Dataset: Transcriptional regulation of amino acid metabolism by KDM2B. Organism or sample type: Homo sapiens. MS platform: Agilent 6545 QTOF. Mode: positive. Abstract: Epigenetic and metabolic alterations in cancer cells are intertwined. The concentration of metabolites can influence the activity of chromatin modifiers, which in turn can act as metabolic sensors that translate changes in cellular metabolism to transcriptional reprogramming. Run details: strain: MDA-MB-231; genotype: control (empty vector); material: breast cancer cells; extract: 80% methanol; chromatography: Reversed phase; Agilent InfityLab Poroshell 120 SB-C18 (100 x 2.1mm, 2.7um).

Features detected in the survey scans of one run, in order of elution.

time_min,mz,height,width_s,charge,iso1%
3.94,549.155,4.1e5,4,-,-
3.94,420.318,4.0e5,525,-,-
3.94,105.070,3.6e5,4,-,-
3.94,114.055,3.0e5,9,-,-
3.94,550.161,3.0e5,3,-,-
3.94,714.233,2.9e5,3,1,46
3.94,534.189,2.8e5,3,-,-
3.94,431.087,2.8e5,3,-,-
3.94,283.013,1.9e5,4,-,-
3.94,673.080,1.9e5,5,-,-
3.94,353.146,1.8e5,5,-,-
3.95,297.029,1.1e6,6,1,13
3.95,93.070,7.6e5,4,-,-
3.95,215.139,2.8e5,13,-,-
3.95,247.633,2.7e5,3,-,-
3.95,148.075,2.5e5,4,-,-
3.95,138.091,2.2e5,6,-,-
3.95,584.392,2.0e5,5,-,-
3.95,369.111,1.8e5,3,-,-
3.95,139.075,1.6e5,3,-,-
3.96,237.087,9.6e5,4,-,-
3.96,211.144,4.7e5,6,-,-
3.96,235.168,1.8e5,52,-,-
3.96,125.060,1.7e5,3,-,-
3.96,401.202,1.5e5,2,-,-
3.97,143.070,2.0e5,14,-,-
3.98,491.143,6.0e5,4,1,23
4.01,246.144,2.7e5,5,-,-
4.04,250.093,4.1e5,4,1,10
4.05,203.139,1.9e5,4,-,-
4.07,114.091,2.8e5,7,-,-
4.07,260.160,2.2e5,5,-,-
4.07,120.981,2.1e5,55,-,-
4.08,211.107,4.3e5,4,1,10
4.09,265.121,5.0e5,4,-,-
4.09,221.092,4.8e5,10,-,-
4.10,232.154,9.5e5,4,1,12
4.10,266.068,2.0e5,4,-,-
4.10,239.175,1.7e5,3,-,-
4.11,90.092,3.5e5,71,-,-
4.11,272.091,2.0e5,5,2,24
4.13,206.102,3.5e5,6,-,-
4.13,543.174,1.9e5,5,1,27
4.14,263.096,9.9e5,4,-,-
4.14,127.039,4.7e5,215,-,-
4.14,564.347,3.2e5,5,2,59
4.14,234.133,2.9e5,7,-,-
4.14,114.055,2.9e5,5,-,-
4.14,255.097,2.0e5,5,-,-
4.14,472.238,1.9e5,4,1,21
4.14,152.070,1.8e5,34,-,-
4.15,376.567,7.5e5,5,3,62
4.15,319.113,2.1e5,4,-,-
4.17,310.127,2.6e5,8,-,-
4.17,380.111,2.1e5,4,-,-
4.19,190.053,2.4e5,4,-,-
4.20,208.063,9.9e5,4,1,8
4.20,215.048,6.9e5,4,-,-
4.20,295.128,6.5e5,4,-,-
4.20,169.060,3.0e5,4,-,-
4.20,245.058,2.8e5,4,-,-
4.20,253.121,2.1e5,4,-,-
4.21,307.059,1.7e5,4,-,-
4.23,311.123,6.3e5,4,1,14
4.23,158.096,2.3e5,70,-,-
4.23,192.086,2.3e5,5,-,-
4.25,281.149,8.6e5,4,1,16
4.25,189.123,3.6e5,4,-,-
4.26,261.144,5.0e5,4,-,-
4.26,333.192,1.6e5,5,-,-
4.27,117.102,5.2e5,203,-,-
4.27,227.102,4.6e5,5,-,-
4.28,439.181,5.2e5,4,1,20
4.28,251.077,3.2e5,4,-,-
4.29,247.128,1.2e6,4,-,-
4.29,188.091,3.7e5,4,-,-
4.29,160.097,3.1e5,4,-,-
4.32,415.128,5.8e5,4,1,17
4.35,260.160,9.5e5,4,1,11
4.35,101.060,2.9e5,265,-,-
4.38,449.223,2.8e5,5,1,25
4.38,464.763,2.1e5,4,2,60
4.39,190.107,2.2e5,5,-,-
4.39,354.078,2.1e5,5,1,12
4.40,483.120,1.6e5,4,1,19
4.41,134.996,8.2e5,345,-,-
4.41,434.123,7.0e5,4,1,18
4.41,263.069,2.8e5,5,-,-
4.43,352.694,3.1e5,4,2,31
4.43,234.133,1.7e5,13,-,-
4.44,254.068,2.0e5,4,-,-
4.44,513.131,1.7e5,4,1,20
4.44,421.174,1.5e5,4,1,22
4.45,223.107,3.9e5,4,-,-
4.46,114.091,3.4e5,47,-,-
4.52,461.209,1.4e6,3,1,22
4.52,184.097,1.0e6,5,-,-
4.52,492.139,7.5e5,3,1,50
4.52,245.117,6.8e5,6,-,-
4.52,473.210,3.9e5,3,1,22
4.52,304.069,3.9e5,5,-,-
4.52,447.214,3.5e5,3,1,24
4.52,305.055,3.1e5,5,-,-
4.52,258.074,2.9e5,5,-,-
4.52,98.023,2.8e5,4,-,-
4.52,477.175,2.8e5,3,-,-
4.52,472.214,2.7e5,3,-,-
4.52,495.191,1.8e5,3,-,-
4.52,469.195,1.7e5,3,-,-
4.52,517.271,1.6e5,3,-,-
4.52,492.271,1.5e5,3,-,-
4.53,189.123,1.0e6,4,-,-
4.53,320.043,5.8e5,5,1,13
4.53,90.055,4.9e5,5,-,-
4.53,439.227,4.5e5,3,-,-
4.53,307.186,4.0e5,5,1,17
4.53,518.268,3.8e5,3,1,24
4.53,367.187,2.6e5,4,-,-
4.53,309.005,2.3e5,6,-,-
4.53,328.086,1.5e5,5,-,-
4.54,290.175,9.0e5,7,-,-
4.54,346.160,3.1e5,4,1,15
4.54,433.330,2.4e5,383,-,-
4.58,254.159,2.4e5,4,-,-
4.58,209.101,2.1e5,4,-,-
4.60,421.174,1.9e5,4,1,22
4.63,243.133,7.6e5,4,1,12
4.63,302.195,4.0e5,4,1,15
4.63,188.091,1.8e5,4,-,-
4.64,449.223,3.0e5,4,1,16
4.64,249.053,1.7e5,6,-,-
4.64,243.649,1.5e5,5,-,-
4.65,240.179,5.8e5,4,-,-
4.65,212.148,5.0e5,4,-,-
4.65,161.981,3.2e5,337,-,-
4.66,152.128,1.2e6,4,-,-
4.66,180.159,7.0e5,4,-,-
4.66,135.101,6.8e5,3,-,-
4.67,493.195,3.2e5,5,1,22
4.70,222.112,2.5e5,5,-,-
4.71,382.196,4.2e5,4,1,19
4.73,295.078,3.7e5,4,1,10
4.73,313.088,1.6e5,4,1,13
4.73,111.044,1.6e5,30,-,-
4.75,149.012,1.3e6,48,-,-
4.75,166.984,3.6e5,49,-,-
4.75,194.007,2.2e5,46,-,-
4.75,152.070,1.5e5,12,-,-
4.76,146.117,1.0e6,6,1,8
4.77,274.175,1.5e5,4,-,-
4.80,231.170,3.2e5,4,-,-
4.80,434.123,1.6e5,4,1,17
4.82,194.048,7.7e5,3,-,-
4.82,239.106,4.3e5,5,1,11
4.82,208.063,3.4e5,5,-,-
4.84,181.052,3.2e5,4,-,-
4.86,206.102,7.0e5,4,1,8
4.86,203.138,1.7e5,4,-,-
4.87,235.110,5.7e5,5,1,16
4.88,412.710,7.3e5,4,2,41
4.89,384.114,2.2e5,4,1,13
4.89,229.154,1.7e5,4,-,-
4.95,392.148,1.9e5,4,1,20
4.96,387.271,3.3e5,4,1,20
4.96,252.636,2.6e5,5,-,-
4.98,205.003,1.6e5,67,-,-
4.98,313.684,1.5e5,4,2,30
4.99,260.160,3.2e5,4,-,-
4.99,238.107,2.9e5,5,-,-
5.01,135.101,1.4e6,4,-,-
5.01,180.159,1.4e6,4,1,9
5.01,194.117,4.9e5,107,-,-
5.01,224.166,2.8e5,3,-,-
5.02,290.116,1.2e6,4,1,12
5.02,147.065,2.1e5,5,-,-
5.02,111.044,1.7e5,14,-,-
5.04,280.128,1.2e6,4,1,12
5.04,146.081,1.8e5,15,-,-
5.06,197.128,2.9e5,4,-,-
5.07,243.183,2.6e5,4,2,26
5.08,367.150,6.5e5,6,1,20
5.08,247.128,1.5e5,4,-,-
5.11,403.181,1.5e5,4,-,-
5.12,113.060,3.9e5,11,-,-
5.12,131.070,1.5e5,3,-,-
5.14,158.084,3.7e5,5,-,-
5.15,294.144,1.4e6,4,1,14
5.15,118.065,1.3e6,3,-,-
5.15,289.049,5.5e5,6,1,18
5.15,203.081,2.5e5,6,-,-
5.15,221.092,2.1e5,6,-,-
5.15,336.040,2.0e5,5,-,-
5.15,235.107,1.9e5,3,-,-
5.15,142.065,1.7e5,4,-,-
5.15,258.008,1.5e5,5,-,-
5.17,144.080,1.3e6,5,-,-
5.17,227.078,1.2e6,6,1,11
5.17,304.013,6.5e5,5,-,-
5.17,305.021,4.3e5,6,1,13
5.17,250.154,3.8e5,4,-,-
